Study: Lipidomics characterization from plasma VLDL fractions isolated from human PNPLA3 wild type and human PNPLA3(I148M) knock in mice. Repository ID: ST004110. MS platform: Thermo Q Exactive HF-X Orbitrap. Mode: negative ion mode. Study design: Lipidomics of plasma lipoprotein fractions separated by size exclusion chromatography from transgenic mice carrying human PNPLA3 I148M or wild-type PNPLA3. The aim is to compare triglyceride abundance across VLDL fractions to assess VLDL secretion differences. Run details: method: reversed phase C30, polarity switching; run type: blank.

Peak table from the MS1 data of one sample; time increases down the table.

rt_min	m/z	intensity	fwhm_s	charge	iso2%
22.74	588.835	1.0e5	8	-	-
22.74	375.164	8.2e4	13	-	-
22.74	507.877	6.3e4	8	-	-
22.74	758.943	6.0e4	5	-	-
22.75	333.938	8.8e4	29	-	-
22.75	208.049	8.7e4	10	-	-
22.75	421.942	5.8e4	12	-	-
22.77	300.082	1.3e5	140	-	-
22.77	225.897	1.1e5	4	-	-
22.77	835.812	7.6e4	8	-	-
22.77	219.098	7.4e4	4	-	-
22.78	249.010	1.4e5	6	-	-
22.78	257.939	1.2e5	11	-	-
22.78	371.901	1.1e5	62	-	-
22.78	635.635	9.9e4	8	-	-
22.78	362.876	9.8e4	20	-	-
22.78	544.967	9.5e4	11	-	-
22.78	807.779	8.8e4	5	-	-
22.80	569.514	1.5e5	51	-	-
22.80	331.113	1.4e5	16	-	-
22.80	248.830	1.1e5	31	-	-
22.80	468.451	9.7e4	31	-	-
22.81	455.152	1.5e5	100	-	-
22.81	514.922	1.2e5	17	-	-
22.81	300.976	1.1e5	5	-	-
22.81	454.435	9.8e4	8	-	-
22.81	269.140	9.5e4	40	-	-
22.81	341.158	7.2e4	5	-	-
22.81	202.918	6.9e4	15	-	-
22.83	713.621	1.2e5	78	-	-
22.83	456.898	9.2e4	39	-	-
22.83	221.154	7.1e4	9	-	-
22.83	863.846	6.9e4	10	-	-
22.84	542.486	8.9e4	26	-	-
22.84	361.148	8.3e4	17	-	-
22.86	649.651	1.5e5	53	-	-
22.86	257.126	6.9e4	12	-	-
22.87	428.101	1.1e5	51	-	-
22.87	514.455	8.6e4	10	-	-
22.87	314.109	7.8e4	13	-	-
22.87	239.129	7.4e4	9	-	-
22.87	255.110	7.2e4	9	-	-
22.89	793.630	1.1e5	59	-	-
22.89	247.094	1.0e5	27	-	-
22.89	485.162	8.5e4	11	-	-
22.89	494.853	6.8e4	7	-	-
22.90	267.010	1.0e5	7	-	-
22.90	779.750	1.0e5	20	-	-
22.90	427.157	7.0e4	11	-	-
22.92	472.936	1.1e5	27	-	-
22.92	344.091	1.0e5	23	-	-
22.92	294.180	7.4e4	10	-	-
22.92	453.136	6.4e4	5	-	-
22.93	362.876	8.6e4	29	-	-
22.96	540.858	1.2e5	43	-	-
22.96	556.871	1.1e5	28	-	-
22.96	249.214	9.7e4	7	-	-
22.96	807.781	9.6e4	11	-	-
22.96	229.937	9.2e4	16	-	-
22.97	304.126	8.8e4	23	-	-
22.99	315.142	1.0e5	13	-	-
22.99	293.103	8.6e4	4	-	-
23.00	597.546	1.2e5	113	-	-
23.00	255.109	9.8e4	8	-	-
23.00	331.113	9.1e4	9	-	-
23.00	588.835	9.0e4	13	-	-
23.00	584.907	6.9e4	13	-	-
23.00	212.911	6.5e4	9	-	-
23.02	440.419	8.6e4	4	-	-
23.03	467.948	1.0e5	32	-	-
23.03	458.894	8.9e4	25	-	-
23.03	227.115	8.6e4	16	-	-
23.03	231.048	8.5e4	11	-	-
23.03	486.423	7.1e4	7	-	-
23.05	249.010	9.3e4	5	-	-
23.05	342.054	7.0e4	8	-	-
23.06	249.150	9.7e4	6	-	-
23.06	317.966	9.5e4	27	-	-
23.06	253.089	9.2e4	23	-	-
23.06	677.682	8.7e4	18	-	-
23.06	426.982	6.6e4	9	-	-
23.09	262.989	1.1e5	19	-	-
23.09	570.890	1.1e5	29	-	-
23.09	204.970	7.9e4	11	-	-
23.09	390.871	7.7e4	35	-	-
23.09	372.127	7.5e4	7	-	-
23.11	258.916	1.3e5	6	-	-
23.11	249.023	1.1e5	18	-	-
23.11	593.588	9.3e4	12	-	-
23.11	225.897	8.9e4	18	-	-
23.12	307.109	6.3e4	7	-	-
23.14	294.953	9.5e4	25	-	-
23.14	282.087	6.7e4	8	-	-
23.15	236.930	1.5e5	104	-	-
23.15	439.889	8.9e4	7	-	-
23.15	584.842	7.4e4	10	-	-
23.16	248.730	1.3e5	32	-	-
23.16	264.934	1.0e5	13	-	-
23.16	492.856	9.2e4	43	-	-
23.16	710.650	8.4e4	23	-	-
23.18	208.049	7.0e4	7	-	-
23.19	586.838	9.9e4	25	-	-
23.19	267.010	8.3e4	13	-	-
23.19	505.904	6.3e4	10	-	-
23.21	310.931	1.2e5	57	-	-
23.21	378.918	9.4e4	32	-	-
23.21	249.214	9.1e4	6	-	-
23.21	247.795	9.1e4	12	-	-
23.21	625.577	8.4e4	7	-	-
23.22	236.105	1.0e5	67	-	-
23.22	466.945	9.2e4	13	-	-
23.22	276.104	8.7e4	18	-	-
23.24	301.115	1.5e5	99	-	-
23.24	736.585	1.1e5	12	-	-
23.24	262.124	1.0e5	15	-	-
23.24	219.098	7.7e4	24	-	-
23.25	702.588	1.1e5	35	-	-
23.25	385.134	1.1e5	13	-	-
23.25	200.919	9.5e4	105	-	-
23.25	227.115	9.4e4	6	-	-
23.25	1029.873	7.8e4	14	-	-
23.27	696.658	1.5e5	18	-	-
23.27	314.109	1.0e5	86	-	-
23.28	297.082	7.5e4	6	-	-
23.30	317.097	1.6e5	86	-	-
23.30	250.159	1.1e5	14	-	-
23.30	440.420	8.5e4	12	-	-
23.30	584.907	6.5e4	6	-	-
23.31	385.939	9.9e4	38	-	-
23.31	522.911	7.9e4	10	-	-
23.31	400.109	7.5e4	7	-	-
23.31	472.936	7.2e4	13	-	-
23.31	375.164	7.0e4	10	-	-
23.32	249.150	9.6e4	13	-	-
23.32	249.119	8.7e4	14	-	-
23.32	486.423	8.3e4	25	-	-
23.32	454.435	8.1e4	8	-	-
23.34	509.494	1.6e5	33	-	-
23.34	511.474	1.4e5	22	-	-
23.34	221.154	1.0e5	28	-	-
23.34	542.855	1.0e5	10	-	-
23.34	556.872	9.9e4	16	-	-
23.34	341.158	9.0e4	11	-	-
23.34	494.971	6.9e4	17	-	-
23.35	236.106	1.1e5	5	-	-
23.35	203.021	9.8e4	10	-	-
23.35	572.888	9.5e4	14	-	-
23.35	514.454	9.3e4	24	-	-
23.37	606.849	9.5e4	13	-	-
23.37	344.091	7.4e4	4	-	-
23.37	490.859	6.1e4	9	-	-
23.38	262.989	1.0e5	21	-	-
23.38	458.894	9.3e4	23	-	-
23.38	510.882	9.3e4	21	-	-
23.38	249.214	8.7e4	4	-	-
23.38	255.110	6.9e4	7	-	-
23.40	852.964	1.2e5	31	-	-
23.40	779.749	1.1e5	17	-	-
23.41	756.946	9.6e4	30	-	-
23.41	715.614	6.5e4	6	-	-
23.43	386.130	1.1e5	48	-	-
23.43	586.838	1.0e5	19	-	-
23.43	620.864	9.2e4	3	-	-
23.43	225.897	8.1e4	16	-	-
23.44	710.651	1.0e5	15	-	-
23.44	570.890	9.8e4	13	-	-
23.44	375.164	7.9e4	4	-	-
23.44	724.874	7.6e4	7	-	-
23.46	286.116	8.3e4	7	-	-
23.47	249.010	1.5e5	8	-	-
23.47	468.451	8.9e4	21	-	-
23.47	276.103	8.2e4	7	-	-
23.49	230.041	1.0e5	32	-	-
23.49	891.877	8.3e4	9	-	-
23.50	285.967	9.2e4	8	-	-
23.51	257.939	1.2e5	23	-	-
23.51	358.086	1.0e5	10	-	-
23.51	341.108	9.6e4	12	-	-
23.51	257.125	9.5e4	14	-	-
23.51	301.526	8.8e4	18	-	-
23.51	294.953	8.1e4	8	-	-
23.53	620.864	7.7e4	9	-	-
23.54	249.214	9.7e4	16	-	-
23.56	736.585	1.1e5	41	-	-
23.56	229.108	7.9e4	16	-	-
23.57	428.102	9.2e4	16	-	-
23.57	344.091	7.6e4	6	-	-
23.59	300.081	1.5e5	104	-	-
23.59	317.965	1.1e5	14	-	-
23.59	375.164	1.0e5	11	-	-
23.59	249.023	9.1e4	10	-	-
23.60	719.587	1.1e5	23	-	-
23.60	269.140	1.0e5	23	-	-
23.60	544.967	9.5e4	46	-	-
23.62	273.120	1.6e5	39	-	-
23.62	713.621	9.8e4	12	-	-
23.62	246.121	9.4e4	8	-	-
23.63	751.718	1.3e5	102	-	-
23.63	292.090	1.1e5	12	-	-
23.63	250.159	9.4e4	21	-	-
